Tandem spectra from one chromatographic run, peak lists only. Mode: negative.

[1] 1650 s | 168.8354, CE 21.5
Main peaks (above 15% of base peak): 125.0958 168.8353
Other peaks (below 15%): 71.0489 83.0486 97.0643 100.9667 125.0595 153.0059

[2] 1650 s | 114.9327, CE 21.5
Main peaks (above 15% of base peak): 68.9943 99.9243 114.9327
Other peaks (below 15%): 59.0123 71.0120 97.9300

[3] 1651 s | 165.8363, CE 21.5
Main peaks (above 15% of base peak): 165.8364
Other peaks (below 15%): 56.0003 71.0571 71.0626 71.0662 134.0054 150.0096

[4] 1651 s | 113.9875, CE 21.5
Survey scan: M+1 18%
Main peaks (above 15% of base peak): 68.9942 69.9976 113.9877
Other peaks (below 15%): 57.0330 59.0487 70.0683 70.0725 97.9299

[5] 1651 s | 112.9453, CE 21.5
Main peaks (above 15% of base peak): 68.9942

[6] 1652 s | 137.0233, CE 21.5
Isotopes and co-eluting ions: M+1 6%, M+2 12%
Main peaks (above 15% of base peak): 93.0331 108.0203 137.0234

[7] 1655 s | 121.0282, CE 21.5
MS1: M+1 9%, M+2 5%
Main peaks (above 15% of base peak): 121.0282
Other peaks (below 15%): 70.7949 70.7982 82.4961 106.7570

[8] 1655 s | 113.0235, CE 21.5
Main peaks (above 15% of base peak): 68.9942

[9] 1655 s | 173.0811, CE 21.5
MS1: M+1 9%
Main peaks (above 15% of base peak): 111.0801 129.8781 173.0810
Other peaks (below 15%): 59.0121 112.9839 115.9192 116.9269 128.8795 129.0908 141.9044 145.0346

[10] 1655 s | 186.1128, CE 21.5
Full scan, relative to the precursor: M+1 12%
Main peaks (above 15% of base peak): 125.0959 142.8968 158.8921 186.1127
Other peaks (below 15%): 127.8879 139.8877 141.9043 142.0941 144.9209

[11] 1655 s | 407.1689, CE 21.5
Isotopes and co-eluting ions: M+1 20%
Main peaks (above 15% of base peak): 112.9842
Other peaks (below 15%): 68.9938 105.0035 354.2137

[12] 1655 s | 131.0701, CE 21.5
Main peaks (above 15% of base peak): 85.0643 87.0437 99.9240 113.9247 131.0700
Other peaks (below 15%): 92.1051 115.8404

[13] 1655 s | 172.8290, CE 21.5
Main peaks (above 15% of base peak): 111.0802 172.8299
Other peaks (below 15%): 59.0124 65.9873 71.0578 71.0631 71.0668 112.9838 114.0355 127.1116 128.8800 129.0543 129.0905 129.8780

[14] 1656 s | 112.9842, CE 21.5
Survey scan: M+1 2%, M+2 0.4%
Main peaks (above 15% of base peak): 68.9942
Other peaks (below 15%): 69.4595 112.9842

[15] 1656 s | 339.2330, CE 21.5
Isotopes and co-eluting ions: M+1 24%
Main peaks (above 15% of base peak): 339.2329
Other peaks (below 15%): 163.1115

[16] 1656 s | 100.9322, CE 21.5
Main peaks (above 15% of base peak): 100.9321
Other peaks (below 15%): 57.0328 90.0385

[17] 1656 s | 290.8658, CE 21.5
Main peaks (above 15% of base peak): 258.8757
Other peaks (below 15%): 112.9841 164.8883 258.8481

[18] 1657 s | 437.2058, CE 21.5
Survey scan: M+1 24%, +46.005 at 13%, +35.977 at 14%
Main peaks (above 15% of base peak): 112.9842
Other peaks (below 15%): 68.9941

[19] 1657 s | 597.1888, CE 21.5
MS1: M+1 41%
Main peaks (above 15% of base peak): 100.9321 115.9193 158.9744
Other peaks (below 15%): 112.9844 382.9657 426.1175 577.4727

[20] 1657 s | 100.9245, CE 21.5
Main peaks (above 15% of base peak): 100.9245
Other peaks (below 15%): 57.0332 71.0619 71.0659

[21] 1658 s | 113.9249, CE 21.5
Main peaks (above 15% of base peak): 68.9942 69.9976 113.9249
Other peaks (below 15%): 59.0487 97.9298

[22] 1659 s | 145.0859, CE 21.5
Main peaks (above 15% of base peak): 100.9322 115.9194
Other peaks (below 15%): 70.0370 83.0487 99.0799 99.9243 101.0594 101.9321 116.9193 116.9273 145.0865

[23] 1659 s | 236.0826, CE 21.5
Main peaks (above 15% of base peak): 71.0613 71.0655 91.9299 103.9188 145.9292 161.8937 174.0082 176.0244 178.0401 190.9270 203.8649 203.9401 204.9399 236.0822
Other peaks (below 15%): 87.9239 146.9373 160.8856 162.8926

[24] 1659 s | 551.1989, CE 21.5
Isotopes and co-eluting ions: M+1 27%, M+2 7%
Main peaks (above 15% of base peak): 112.9842
Other peaks (below 15%): 68.9943 70.0377 70.0420

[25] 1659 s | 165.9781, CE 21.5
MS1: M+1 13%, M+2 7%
Main peaks (above 15% of base peak): 165.9781
Other peaks (below 15%): 91.9299

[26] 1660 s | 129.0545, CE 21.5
Main peaks (above 15% of base peak): 70.0959 85.0281 129.0543

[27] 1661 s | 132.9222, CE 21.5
Main peaks (above 15% of base peak): 115.9194 132.9220
Other peaks (below 15%): 100.9323 116.9193

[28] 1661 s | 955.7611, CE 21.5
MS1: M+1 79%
Main peaks (above 15% of base peak): 79.9298 90.9780 353.3431 371.9857 412.7232 630.4351

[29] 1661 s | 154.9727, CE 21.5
Main peaks (above 15% of base peak): 60.9856 68.9943 112.9842
Other peaks (below 15%): 58.9900

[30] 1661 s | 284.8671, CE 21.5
Main peaks (above 15% of base peak): 252.8770
Other peaks (below 15%): 112.9842 158.8897 163.0925 252.9032 284.8673

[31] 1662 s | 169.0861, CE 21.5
Main peaks (above 15% of base peak): 125.0959 169.0860
Other peaks (below 15%): 55.0175 71.0486 123.0800 125.0593 134.8642 141.0910

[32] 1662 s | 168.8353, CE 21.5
Main peaks (above 15% of base peak): 125.0959 168.8353
Other peaks (below 15%): 71.0484 97.0645 125.0592

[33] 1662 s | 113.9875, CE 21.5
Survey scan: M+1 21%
Main peaks (above 15% of base peak): 68.9942 69.9976
Other peaks (below 15%): 59.0486 70.0670 70.0712 97.9298 113.9877

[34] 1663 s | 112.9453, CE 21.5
Main peaks (above 15% of base peak): 68.9942

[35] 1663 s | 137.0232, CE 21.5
Main peaks (above 15% of base peak): 93.0331 137.0232
Other peaks (below 15%): 108.0205

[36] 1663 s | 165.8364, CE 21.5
Main peaks (above 15% of base peak): 165.8364
Other peaks (below 15%): 132.9021

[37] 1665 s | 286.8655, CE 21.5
Main peaks (above 15% of base peak): 254.8754
Other peaks (below 15%): 112.9841 160.8873 198.7916 223.0282 231.2457 254.8500

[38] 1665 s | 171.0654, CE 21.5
Main peaks (above 15% of base peak): 69.9406 69.9449 76.9561 112.9843 127.0752 127.1121 171.0651
Other peaks (below 15%): 109.0649 125.0961

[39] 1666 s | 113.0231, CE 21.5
Main peaks (above 15% of base peak): 68.9942

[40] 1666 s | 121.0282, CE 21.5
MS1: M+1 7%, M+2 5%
Main peaks (above 15% of base peak): 121.0282
Other peaks (below 15%): 51.0373 94.0286

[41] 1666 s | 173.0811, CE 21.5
Main peaks (above 15% of base peak): 111.0802 129.8780 173.0809
Other peaks (below 15%): 53.0116 59.0122 99.9243 112.9839 116.9274 129.0539 129.0909 130.1055 140.0157 154.9460 164.0007

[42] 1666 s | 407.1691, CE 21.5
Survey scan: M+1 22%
Main peaks (above 15% of base peak): 70.9022 112.9843
Other peaks (below 15%): 65.9239 68.9943 402.6672

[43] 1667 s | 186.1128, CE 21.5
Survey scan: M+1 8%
Main peaks (above 15% of base peak): 125.0959 142.8967 158.8920 186.1128
Other peaks (below 15%): 53.9200 57.9741 76.9674 107.1307 115.9193 139.8885 151.1084

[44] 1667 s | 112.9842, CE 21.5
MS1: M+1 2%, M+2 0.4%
Main peaks (above 15% of base peak): 68.9943
Other peaks (below 15%): 112.9842

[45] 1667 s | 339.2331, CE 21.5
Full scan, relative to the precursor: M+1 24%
Main peaks (above 15% of base peak): 339.2330
Other peaks (below 15%): 163.1116

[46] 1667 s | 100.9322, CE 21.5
Main peaks (above 15% of base peak): 100.9321
Other peaks (below 15%): 57.0329

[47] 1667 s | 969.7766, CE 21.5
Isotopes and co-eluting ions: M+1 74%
Main peaks (above 15% of base peak): 114.0834 237.9462 367.3563 477.9550 761.0439 762.6843

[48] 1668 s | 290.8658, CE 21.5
Main peaks (above 15% of base peak): 258.8758
Other peaks (below 15%): 112.9841 164.8880

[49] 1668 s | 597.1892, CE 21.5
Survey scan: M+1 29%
Main peaks (above 15% of base peak): 100.9322 112.9842 115.9194 158.9746
Other peaks (below 15%): 225.1611 446.9515

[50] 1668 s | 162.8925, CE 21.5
Main peaks (above 15% of base peak): 162.8926
Other peaks (below 15%): 53.0084 71.0434 71.0476 72.1027 118.9919 119.0130 119.0490 155.1016

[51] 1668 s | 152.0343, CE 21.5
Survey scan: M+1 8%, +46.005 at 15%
Main peaks (above 15% of base peak): 152.0342
Other peaks (below 15%): 59.9115 64.9443 81.0331 120.8954 122.0352

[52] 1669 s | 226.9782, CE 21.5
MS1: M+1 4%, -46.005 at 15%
Main peaks (above 15% of base peak): 112.9842
Other peaks (below 15%): 68.9942

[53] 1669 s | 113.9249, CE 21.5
Main peaks (above 15% of base peak): 68.9943 69.9976 113.9249
Other peaks (below 15%): 59.0488 97.9299

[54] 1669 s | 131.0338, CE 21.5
Main peaks (above 15% of base peak): 85.0643 87.0437 99.9244 113.9251 131.0338
Other peaks (below 15%): 84.9419 97.1241

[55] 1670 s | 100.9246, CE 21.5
Main peaks (above 15% of base peak): 100.9245
Other peaks (below 15%): 70.9412

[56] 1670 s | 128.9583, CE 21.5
Main peaks (above 15% of base peak): 85.0279 101.0229

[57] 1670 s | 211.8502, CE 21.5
Main peaks (above 15% of base peak): 118.9230 179.8584 180.8582 211.8487
Other peaks (below 15%): 70.9547 167.1066

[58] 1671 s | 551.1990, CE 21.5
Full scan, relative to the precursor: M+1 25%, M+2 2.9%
Main peaks (above 15% of base peak): 112.9842
Other peaks (below 15%): 68.9943 70.0399

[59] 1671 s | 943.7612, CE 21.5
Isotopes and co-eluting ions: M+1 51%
Main peaks (above 15% of base peak): 102.9711 164.0028 367.3610 640.4020

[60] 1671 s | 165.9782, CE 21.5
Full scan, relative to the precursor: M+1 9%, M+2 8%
Main peaks (above 15% of base peak): 165.9781
Other peaks (below 15%): 71.0072

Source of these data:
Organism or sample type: Solanum lycopersicum
MS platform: Thermo Q Exactive Plus Orbitrap
This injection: extract: isopropanol/chloroform/methanol lipid extraction; treatment: control (no waterlogging); material: roots; method: C30 reversed phase, negative mode; strain: Moneymaker; chromatography: Reversed phase; Thermo Accucore C30 (150 x 2.1mm,2.6um)
Dataset: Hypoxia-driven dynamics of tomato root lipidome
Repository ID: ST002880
